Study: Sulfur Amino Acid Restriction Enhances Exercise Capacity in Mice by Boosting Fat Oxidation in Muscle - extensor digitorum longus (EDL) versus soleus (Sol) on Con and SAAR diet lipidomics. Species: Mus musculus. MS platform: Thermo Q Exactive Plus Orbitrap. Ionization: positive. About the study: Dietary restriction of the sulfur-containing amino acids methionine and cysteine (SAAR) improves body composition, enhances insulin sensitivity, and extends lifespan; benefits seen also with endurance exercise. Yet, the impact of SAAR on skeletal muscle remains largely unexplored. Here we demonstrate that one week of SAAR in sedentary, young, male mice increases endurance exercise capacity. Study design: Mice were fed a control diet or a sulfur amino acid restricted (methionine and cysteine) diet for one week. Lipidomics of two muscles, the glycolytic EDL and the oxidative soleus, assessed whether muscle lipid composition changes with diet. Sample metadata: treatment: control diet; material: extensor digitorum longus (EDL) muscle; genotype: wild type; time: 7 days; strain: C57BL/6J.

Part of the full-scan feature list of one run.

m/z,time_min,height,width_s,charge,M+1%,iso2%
655.484,17.18,5.0e5,10,1,40,-
896.756,17.18,3.6e5,22,-,-,-
931.701,17.18,2.3e5,13,-,-,-
666.604,17.20,1.1e6,14,-,-,-
730.599,17.20,6.8e5,20,1,52,-
586.462,17.20,5.8e5,11,1,42,-
618.619,17.22,1.2e6,10,1,46,-
835.507,17.22,1.2e6,14,1,45,-
728.583,17.22,1.0e6,8,1,48,-
758.384,17.22,8.1e5,11,1,42,-
600.478,17.22,6.2e5,24,1,51,-
795.629,17.22,3.2e5,10,1,73,-
547.346,17.22,3.1e5,7,-,-,-
723.734,17.22,2.7e5,8,-,-,-
864.730,17.22,2.7e5,15,1,79,-
658.612,17.22,2.7e5,7,-,-,-
747.470,17.22,2.3e5,8,-,-,-
778.801,17.25,2.1e5,8,-,-,-
907.700,17.27,1.0e6,15,1,62,21
672.594,17.27,2.7e5,15,-,-,-
995.912,17.27,2.3e5,15,1,77,-
628.588,17.27,2.0e5,10,-,-,-
984.824,17.29,1.2e6,20,1,68,-
922.772,17.29,1.1e6,21,1,56,20
718.598,17.29,9.7e5,10,1,44,-
894.693,17.29,9.7e5,13,1,58,18
708.614,17.29,9.4e5,8,1,46,-
685.539,17.29,5.6e5,11,1,47,-
840.729,17.29,4.4e5,11,1,59,-
904.906,17.29,3.5e5,80,-,-,-
575.504,17.29,2.6e5,13,-,-,-
642.567,17.29,2.4e5,11,-,-,-
733.619,17.29,2.4e5,6,-,-,-
736.646,17.32,1.8e6,20,1,47,11
536.577,17.32,1.2e6,8,1,43,-
837.738,17.32,6.4e5,28,-,-,-
623.682,17.32,3.5e5,7,-,-,-
867.708,17.32,3.0e5,17,1,63,-
754.598,17.32,2.7e5,11,1,47,-
938.765,17.32,2.7e5,15,-,-,-
